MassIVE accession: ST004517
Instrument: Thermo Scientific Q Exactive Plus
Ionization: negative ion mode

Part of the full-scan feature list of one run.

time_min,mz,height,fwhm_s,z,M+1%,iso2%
12.38,477.3219,1.4e5,4,1,36,-
12.39,379.0761,5.4e5,3,1,9,-
12.39,201.1496,4.8e5,3,-,-,-
12.39,661.1171,2.6e5,3,1,31,-
12.39,378.1921,2.3e5,3,1,26,-
12.39,464.0923,1.5e5,3,-,-,-
12.39,693.0545,1.5e5,3,-,-,-
12.39,442.0717,1.5e5,3,-,-,-
12.39,356.1715,1.1e5,3,-,-,-
12.39,236.1055,7.6e4,3,-,-,-
12.40,1185.4792,5.6e5,3,1,59,-
12.40,691.2432,5.5e5,4,1,44,21
12.40,627.2950,5.4e5,4,1,32,31
12.40,637.3239,3.4e5,4,1,45,-
12.40,637.1559,3.1e5,3,1,33,-
12.40,447.0832,2.7e5,3,-,-,-
12.40,1043.7089,2.7e5,3,1,62,-
12.40,429.2315,1.2e5,3,-,-,-
12.40,589.3036,1.2e5,10,1,36,-
12.40,983.6490,1.1e5,3,1,55,-
12.40,147.8312,1.1e5,4,-,-,-
12.40,607.1093,1.0e5,3,-,-,-
12.40,540.3364,1.0e5,2,-,-,-
12.40,486.0946,9.4e4,3,-,-,-
12.40,479.3014,8.6e4,3,-,-,-
12.40,331.2489,8.4e4,3,-,-,-
12.40,377.2100,7.9e4,5,-,-,-
12.40,309.2072,7.8e4,12,-,-,-
12.41,257.1758,3.0e5,3,-,-,-
12.41,559.3307,2.5e5,4,1,23,-
12.41,538.3201,2.0e5,3,1,44,-
12.41,499.3541,1.9e5,6,-,-,-
12.41,698.3163,1.4e5,5,1,47,-
12.41,1123.4454,1.1e5,3,1,70,-
12.41,447.3113,9.8e4,4,-,-,-
12.41,136.8631,9.0e4,10,-,-,-
12.41,695.1612,8.0e4,3,-,-,-
12.43,506.0841,5.6e5,3,-,-,-
12.43,727.1873,4.3e5,3,1,35,-
12.43,132.8678,3.5e5,23,-,-,-
12.43,528.1047,2.0e5,3,-,-,-
12.43,134.8650,1.8e5,24,-,-,-
12.43,1035.4108,1.7e5,3,-,-,-
12.43,700.1521,1.5e5,2,-,-,-
12.43,722.1718,1.2e5,3,-,-,-
12.43,1079.4183,1.2e5,3,-,-,-
12.43,681.2876,1.2e5,6,1,37,-
12.43,520.3650,8.3e4,3,-,-,-
12.44,771.2360,3.1e5,3,1,41,-
12.44,859.3158,2.9e5,2,1,37,-
12.44,411.2151,2.9e5,3,1,18,-
12.44,815.2632,2.8e5,3,1,37,-
12.44,903.3448,2.5e5,3,1,48,-
12.44,947.3552,2.2e5,3,-,-,-
12.44,651.1348,1.5e5,4,-,-,-
12.44,991.3828,1.5e5,3,1,67,-
12.44,511.2735,1.3e5,4,1,27,-
12.44,482.2577,9.8e4,3,-,-,-
12.44,463.3065,7.6e4,5,-,-,-
12.45,513.2891,4.1e5,4,1,31,-
12.45,191.1078,2.6e5,4,-,-,-
12.45,507.2786,1.1e5,4,1,33,-
12.45,423.2748,9.1e4,14,1,34,-
12.45,450.2901,7.8e4,4,-,-,-
12.46,351.1812,7.2e5,3,1,20,-
12.46,146.9659,7.0e5,5,-,-,-
12.46,355.2965,3.8e5,3,1,24,-
12.46,465.3218,2.1e5,3,1,34,-
12.46,349.2021,1.5e5,3,-,-,-
12.46,373.1631,1.5e5,3,-,-,-
12.46,499.2368,1.1e5,3,-,-,-
12.46,233.1034,1.1e5,3,-,-,-
12.46,482.2864,8.6e4,3,-,-,-
12.46,333.0282,8.3e4,2,-,-,-
12.47,417.0952,9.2e5,3,1,14,-
12.47,513.3254,3.0e5,3,1,23,-
12.47,283.1527,1.9e5,2,-,-,-
12.47,526.2843,1.5e5,3,1,28,-
12.47,507.3329,1.3e5,7,1,34,-
12.49,481.2633,1.3e5,4,-,-,-
12.50,481.3171,2.1e5,4,1,30,-
12.50,554.3482,1.1e5,3,-,-,-
12.51,395.2439,2.1e5,3,-,-,-
12.51,433.2596,7.7e4,4,-,-,-
12.51,313.2385,4.4e5,3,1,18,-
12.51,327.0875,2.9e5,3,1,19,-
12.53,457.2571,5.3e5,3,1,28,-
12.53,479.3376,3.2e5,3,1,35,-
12.53,345.2105,2.9e5,3,-,-,-
12.53,482.2867,2.7e5,3,1,25,-
12.53,447.3115,2.5e5,3,1,28,-
12.53,535.2000,2.1e5,3,-,-,-
12.53,474.2858,2.0e5,3,-,-,-
12.53,493.3172,2.0e5,18,1,29,-
12.53,504.3079,1.6e5,3,-,-,-
12.53,465.2317,1.0e5,6,1,25,-
12.53,535.3275,8.8e4,6,1,33,-
12.53,525.2441,8.4e4,2,-,-,-
12.54,315.2540,2.8e5,4,1,20,-
12.54,540.3365,2.0e5,4,1,36,-
12.54,511.3073,1.3e5,26,1,30,-
12.55,479.2473,5.9e5,3,1,27,-
12.55,495.2790,1.6e5,8,1,29,-
12.55,421.0905,1.2e5,3,-,-,-
12.56,811.4205,9.8e4,3,1,47,-
12.57,447.0835,1.8e5,4,-,-,-
12.57,533.3105,1.1e5,4,1,27,-
12.58,443.0886,6.3e5,5,1,16,-
12.58,507.1014,4.5e5,3,1,18,-
12.58,481.3537,3.6e5,2,1,28,-
12.58,511.0960,2.7e5,2,1,14,-
12.58,499.3103,2.4e5,8,1,32,-
12.58,506.0845,1.4e5,5,-,-,-
12.58,570.0967,1.1e5,3,-,-,-
12.58,528.1053,1.0e5,5,-,-,-
12.59,537.3257,6.1e5,4,1,34,-
12.59,425.1183,4.2e5,2,1,15,-
12.59,391.2855,3.1e5,2,1,24,-
12.59,415.3180,2.4e5,2,1,22,-
12.59,459.2735,1.8e5,3,-,-,-
12.60,467.3010,2.4e5,3,1,27,-
12.60,513.2895,2.0e5,4,1,29,-
12.60,513.3257,1.8e5,4,1,31,-
12.60,429.2648,1.3e5,3,-,-,-
12.60,421.2960,8.9e4,2,-,-,-
12.60,509.2940,8.0e4,7,1,31,-
12.61,385.0930,6.8e5,4,1,24,-
12.61,479.3378,5.6e5,3,1,32,-
12.61,315.2541,3.1e5,4,-,-,-
12.61,779.5694,3.0e5,3,-,-,-
12.61,535.2003,2.6e5,3,1,29,-
12.61,463.3067,2.0e5,3,1,36,-
12.61,343.2126,1.2e5,3,-,-,-
12.61,525.2447,8.1e4,3,-,-,-
12.61,603.1878,7.6e4,3,-,-,-
12.62,287.2230,6.5e5,3,1,17,-
12.62,420.2506,6.2e5,3,1,20,-
12.62,405.2647,2.8e5,4,1,22,-
12.62,491.3377,1.7e5,3,1,29,-
12.62,459.2603,1.5e5,3,-,-,-
12.62,374.2448,1.1e5,3,-,-,-
12.62,521.2581,1.1e5,5,1,34,-
12.64,481.1080,5.4e5,4,1,17,-
12.64,339.0875,1.7e5,2,-,-,-
12.65,497.2943,6.5e5,6,1,29,3
12.65,467.2474,5.5e5,5,1,28,-
12.65,207.9187,9.4e4,17,-,-,-
12.65,343.1952,8.7e4,4,-,-,-
12.66,425.1490,6.9e5,3,1,26,8
12.66,431.1841,5.1e5,2,1,21,-
12.66,464.1598,3.8e5,3,1,30,-
12.66,470.1951,1.9e5,2,1,24,-
12.66,361.1328,1.9e5,3,-,-,-
12.66,617.2943,9.1e4,6,1,29,-
12.66,379.1437,8.7e4,3,-,-,-
12.66,442.1392,7.9e4,3,-,-,-
12.67,195.1391,3.0e5,3,-,-,-
12.67,424.2467,1.3e5,3,1,20,-
12.67,307.1166,8.9e4,3,-,-,-
12.67,265.1811,8.1e4,3,-,-,-
12.68,481.2630,4.2e5,4,1,28,-
12.68,522.3260,1.5e5,4,1,37,-
12.68,475.1973,8.0e4,3,-,-,-
12.69,349.1657,1.1e5,4,1,22,-
12.69,425.1181,4.6e5,3,1,15,-
12.69,643.4272,1.1e5,6,1,37,-
12.69,464.1290,9.6e4,2,-,-,-
12.71,571.1136,2.9e5,3,1,21,-
12.71,753.4283,4.1e5,4,1,44,12
12.71,575.1084,1.3e5,2,-,-,-
12.71,566.1240,1.0e5,3,-,-,-
12.72,387.1790,8.3e5,2,1,22,-
12.72,449.1737,7.3e5,3,1,27,33
12.72,146.9386,6.4e5,63,-,-,-
12.72,481.1078,4.6e5,3,1,20,-
12.72,787.4196,4.0e5,4,1,41,10
12.72,321.2073,3.0e5,3,-,-,-
12.72,534.3439,2.9e5,3,1,30,-
12.72,383.3279,2.7e5,2,-,-,-
12.72,287.2229,2.4e5,3,1,20,-
12.72,660.4174,2.1e5,3,1,29,-
12.72,129.9758,2.0e5,22,-,-,-
12.72,419.1161,1.9e5,2,1,25,-
12.72,271.1916,1.8e5,2,-,-,-
12.72,426.1899,1.4e5,2,-,-,-
12.72,80.0118,1.3e5,5,-,-,-
12.72,404.2078,1.2e5,2,-,-,-
12.72,283.1916,1.1e5,3,-,-,-
12.72,554.1248,9.1e4,3,1,38,-
12.72,558.1194,8.9e4,4,1,47,-
12.72,257.1761,8.6e4,2,-,-,-
12.72,570.0967,8.4e4,4,-,-,-
12.73,498.2134,9.3e5,3,1,30,-
12.73,84.0091,5.7e5,4,-,-,-
12.73,511.0960,2.7e5,5,-,-,-
12.73,476.1925,2.6e5,3,1,27,-
12.73,84.0077,2.3e5,4,-,-,-
12.73,430.2269,1.9e5,3,-,-,-
12.73,550.1071,1.7e5,3,-,-,-
12.73,485.1027,1.6e5,3,-,-,-
